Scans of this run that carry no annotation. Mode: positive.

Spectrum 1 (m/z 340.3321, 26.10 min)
peak,M/Z,INTENSITY
1,151.194,3
2,211.232,2
3,266.311,10
4,293.354,3
5,298.352,7
6,308.341,2
7,310.378,2
8,322.391,100
9,323.353,12

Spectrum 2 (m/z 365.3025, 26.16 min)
peak,M/Z,INTENSITY
1,97.100,100
2,123.147,41
3,135.162,8
4,163.207,15
5,179.202,16
6,181.190,9
7,197.225,11
8,233.253,8
9,243.299,32
10,277.222,11
11,309.289,28
12,346.699,38

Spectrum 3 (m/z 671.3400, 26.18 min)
peak,M/Z,INTENSITY
1,181.026,79
2,182.029,20
3,183.030,14
4,227.049,5
5,229.056,3
6,245.093,15
7,246.097,11
8,247.097,5
9,283.110,8
10,284.113,9
11,301.157,16
12,302.159,23
13,303.163,9
14,313.119,19
15,314.123,26
16,315.126,16
17,349.319,9
18,369.182,65
19,370.185,100
20,371.188,94
21,410.122,3
22,451.169,3
23,453.127,3
24,462.288,4
25,501.131,4
26,502.146,8
27,503.147,14
28,558.210,29
29,559.211,64
30,570.438,3
31,613.258,5
32,614.271,16
33,615.274,100
34,639.310,4
35,641.887,3
36,671.338,16

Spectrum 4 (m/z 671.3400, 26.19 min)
peak,M/Z,INTENSITY
1,369.342,3
2,370.344,5
3,558.469,3
4,613.569,15
5,614.512,100
6,615.450,65
7,616.223,4

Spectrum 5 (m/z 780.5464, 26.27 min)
peak,M/Z,INTENSITY
1,171.198,39
2,227.239,100
3,227.850,14
4,431.448,4
5,487.476,5
6,597.775,4
7,721.722,27
8,722.748,2
9,762.014,3
10,763.111,13
11,763.781,44

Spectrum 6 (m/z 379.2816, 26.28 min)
peak,M/Z,INTENSITY
1,153.151,7
2,165.190,10
3,181.197,6
4,203.231,6
5,205.262,6
6,239.250,8
7,249.055,10
8,261.320,5
9,267.292,10
10,277.333,9
11,281.342,6
12,317.354,5
13,318.737,5
14,323.341,63
15,325.391,6
16,334.414,100
17,335.021,14
18,338.345,6
19,349.392,6
20,362.247,26

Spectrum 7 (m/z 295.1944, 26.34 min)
peak,M/Z,INTENSITY
1,109.116,65
2,113.154,18
3,123.155,70
4,127.133,29
5,139.122,43
6,141.186,22
7,175.159,10
8,195.224,30
9,196.221,90
10,197.248,27
11,223.090,14
12,253.312,20
13,278.327,100

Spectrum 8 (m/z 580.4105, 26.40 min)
peak,M/Z,INTENSITY
1,301.308,10
2,302.299,2
3,376.378,2
4,496.505,100
5,524.493,20
6,562.533,10

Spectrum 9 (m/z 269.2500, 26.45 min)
peak,M/Z,INTENSITY
1,111.138,22
2,129.155,14
3,143.177,9
4,153.006,15
5,167.167,9
6,171.128,44
7,185.235,36
8,199.206,32
9,210.258,23
10,226.227,7
11,227.128,36
12,234.253,13
13,252.125,100

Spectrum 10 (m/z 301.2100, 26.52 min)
peak,M/Z,INTENSITY
1,88.052,4
2,105.052,5
3,148.991,7
4,161.128,24
5,177.173,19
6,189.228,20
7,203.236,7
8,216.005,4
9,223.273,4
10,264.065,9
11,265.246,9
12,283.330,100
13,292.047,18
14,292.747,8

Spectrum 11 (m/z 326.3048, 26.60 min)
peak,M/Z,INTENSITY
1,95.086,45
2,97.101,29
3,99.081,2
4,109.101,50
5,110.105,2
6,111.117,15
7,113.097,3
8,123.117,25
9,124.120,3
10,125.133,3
11,135.117,3
12,137.132,12
13,151.148,5
14,165.164,3
15,179.178,3
16,249.257,14
17,255.267,3
18,267.268,100
19,284.294,3
20,290.294,2
21,296.295,5
22,298.310,64
23,308.294,10

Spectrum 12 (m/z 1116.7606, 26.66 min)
peak,M/Z,INTENSITY
1,227.274,100
2,270.028,9
3,305.321,12
4,327.388,6
5,335.758,11
6,359.425,20
7,375.169,17
8,425.366,6
9,443.522,8
10,481.732,15
11,487.750,15
12,491.352,7
13,531.444,17
14,587.693,8
15,653.746,6
16,673.750,9
17,679.823,8
18,684.611,8
19,723.831,17
20,754.723,6
21,782.917,36
22,837.822,7
23,838.707,8
24,857.204,7
25,923.225,8
26,932.925,8
27,945.822,7
28,1032.142,20
29,1038.438,7
30,1056.829,12
31,1058.174,14
32,1072.846,9
33,1082.204,24
34,1099.003,35
35,1100.069,90
36,1107.091,6

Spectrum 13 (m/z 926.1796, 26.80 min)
peak,M/Z,INTENSITY
1,93.070,3
2,107.086,4
3,149.132,25
4,159.117,4
5,167.143,14
6,177.127,4
7,195.138,3
8,340.004,100
9,570.157,5

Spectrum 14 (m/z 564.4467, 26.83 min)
peak,M/Z,INTENSITY
1,546.821,2
2,547.679,21
3,548.595,100
4,549.271,4

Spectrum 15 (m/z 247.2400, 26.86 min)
peak,M/Z,INTENSITY
1,95.112,21
2,107.141,7
3,109.147,13
4,121.993,2
5,135.104,76
6,149.168,100
7,151.176,25
8,163.208,52
9,164.010,3
10,173.851,3
11,178.202,3
12,187.230,4
13,215.236,3

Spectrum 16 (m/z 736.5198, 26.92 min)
peak,M/Z,INTENSITY
1,171.201,69
2,371.445,2
3,431.473,4
4,443.295,3
5,487.483,5
6,654.585,13
7,701.751,2
8,718.890,11
9,719.691,100

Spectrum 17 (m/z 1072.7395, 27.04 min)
peak,M/Z,INTENSITY
1,227.230,100
2,243.292,6
3,255.310,6
4,271.318,7
5,283.356,3
6,287.291,3
7,353.416,4
8,359.268,10
9,373.282,3
10,393.433,4
11,415.419,2
12,441.476,4
13,487.754,4
14,503.727,2
15,513.356,2
16,529.552,4
17,531.597,3
18,557.786,4
19,591.542,2
20,619.633,2
21,743.822,2
22,829.911,4
23,857.775,6
24,988.021,7
25,999.389,3
26,1012.851,3
27,1024.379,3
28,1028.841,3
29,1054.828,8
30,1055.941,59
31,1056.965,2
32,1057.964,2

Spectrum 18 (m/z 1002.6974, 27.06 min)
peak,M/Z,INTENSITY
1,311.384,63
2,675.621,4
3,897.889,2
4,985.276,12
5,985.956,100

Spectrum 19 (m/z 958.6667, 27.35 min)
peak,M/Z,INTENSITY
1,443.514,2
2,631.626,2
3,941.312,12
4,941.926,100
5,942.966,2

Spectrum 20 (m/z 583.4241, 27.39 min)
peak,M/Z,INTENSITY
1,215.059,7
2,255.226,5
3,335.410,4
4,407.423,4
5,451.793,3
6,464.661,5
7,479.479,4
8,480.827,4
9,481.544,4
10,496.797,4
11,498.576,41
12,499.607,11
13,501.704,8
14,502.716,5
15,507.657,4
16,509.618,7
17,519.775,18
18,520.695,7
19,522.687,6
20,523.526,15
21,524.704,9
22,525.559,19
23,526.547,11
24,527.566,22
25,537.572,17
26,538.661,13
27,539.401,4
28,541.133,4
29,542.740,5
30,547.743,6
31,551.526,9
32,558.905,7
33,564.621,30
34,565.660,100
35,566.655,41
36,574.394,4

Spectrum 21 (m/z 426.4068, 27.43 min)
peak,M/Z,INTENSITY
1,155.168,4
2,163.153,4
3,165.200,2
4,170.183,3
5,268.264,4
6,296.361,5
7,297.241,4
8,300.354,3
9,313.370,3
10,323.292,3
11,325.398,3
12,326.334,3
13,337.365,2
14,338.413,2
15,341.410,3
16,342.366,2
17,349.804,3
18,363.388,11
19,364.346,3
20,367.401,5
21,370.421,29
22,371.405,3
23,380.444,6
24,381.428,19
25,394.473,29
26,398.454,8
27,407.362,5
28,408.456,100
29,409.449,77
30,410.144,4
31,417.811,4

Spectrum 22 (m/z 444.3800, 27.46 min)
peak,M/Z,INTENSITY
1,98.943,5
2,123.120,9
3,166.021,7
4,212.830,6
5,243.142,7
6,253.966,6
7,301.343,7
8,311.294,100
9,404.812,6
10,426.338,17
11,429.106,6

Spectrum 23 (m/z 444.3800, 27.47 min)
peak,M/Z,INTENSITY
1,134.124,4
2,184.128,5
3,227.268,5
4,236.981,5
5,271.244,6
6,281.752,4
7,286.281,9
8,301.174,7
9,307.056,4
10,323.699,4
11,347.753,9
12,358.382,4
13,365.669,8
14,380.965,8
15,381.670,16
16,386.439,17
17,387.465,13
18,388.467,23
19,399.483,32
20,400.321,4
21,408.650,16
22,409.431,11
23,412.462,17
24,416.354,7
25,427.460,100
26,428.317,7

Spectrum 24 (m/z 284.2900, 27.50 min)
peak,M/Z,INTENSITY
1,95.086,45
2,100.076,100

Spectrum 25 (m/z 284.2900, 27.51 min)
peak,M/Z,INTENSITY
1,109.139,21
2,143.141,30
3,144.118,16
4,167.177,21
5,171.219,34
6,186.228,100
7,202.132,23
8,239.300,29

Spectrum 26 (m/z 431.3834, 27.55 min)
peak,M/Z,INTENSITY
1,95.090,5
2,131.142,4
3,244.176,100
4,244.931,13
5,272.257,3
6,321.140,3
7,343.188,4
8,385.688,3
9,386.467,5
10,413.474,18
11,414.470,3

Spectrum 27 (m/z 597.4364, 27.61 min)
peak,M/Z,INTENSITY
1,165.006,5
2,228.025,6
3,283.355,4
4,314.995,3
5,354.733,3
6,409.421,4
7,471.426,2
8,478.546,2
9,479.516,2
10,481.474,4
11,509.691,4
12,512.528,5
13,513.421,2
14,516.686,2
15,521.467,5
16,523.641,8
17,533.710,3
18,534.688,7
19,536.925,3
20,537.655,12
21,538.617,3
22,539.633,12
23,541.356,20
24,551.767,2
25,552.635,3
26,561.604,4
27,562.652,2
28,565.457,7
29,572.682,8
30,578.972,5
31,579.615,33
32,580.630,100

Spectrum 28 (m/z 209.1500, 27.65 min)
peak,M/Z,INTENSITY
1,107.118,4
2,125.114,4
3,131.159,3
4,133.151,3
5,135.050,2
6,149.178,14
7,153.176,5
8,163.182,13
9,167.153,6
10,191.229,100
11,192.223,11

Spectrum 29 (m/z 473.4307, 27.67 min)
peak,M/Z,INTENSITY
1,149.197,5
2,157.114,4
3,209.241,3
4,211.253,4
5,237.091,4
6,247.224,3
7,251.260,4
8,329.141,3
9,343.413,7
10,353.402,4
11,389.429,7
12,397.430,4
13,413.498,33
14,414.825,4
15,417.338,69
16,418.162,8
17,427.512,4
18,429.503,5
19,431.466,7
20,432.224,5
21,438.521,6
22,439.499,4
23,455.409,100
24,456.438,48
25,457.368,4

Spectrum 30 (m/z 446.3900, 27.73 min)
peak,M/Z,INTENSITY
1,95.086,21
2,101.130,15
3,123.080,16
4,133.906,13
5,176.992,100
6,199.038,13
7,251.277,13
8,260.852,15
9,286.220,12
10,342.016,20
11,345.243,25
12,346.242,99
13,355.063,15
14,360.027,24
15,428.365,17

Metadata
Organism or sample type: Homo sapiens
Mass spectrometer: LTQ Orbitrap Velos
Preparation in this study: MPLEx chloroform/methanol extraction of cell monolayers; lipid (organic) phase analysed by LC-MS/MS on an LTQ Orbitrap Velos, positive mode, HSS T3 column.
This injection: treatment: icMERS-CoV infection; method: lipidomics LC-MS/MS positive mode, HSS T3 column, LTQ Orbitrap Velos; time: 48 h; material: primary human airway epithelial cells
Dataset: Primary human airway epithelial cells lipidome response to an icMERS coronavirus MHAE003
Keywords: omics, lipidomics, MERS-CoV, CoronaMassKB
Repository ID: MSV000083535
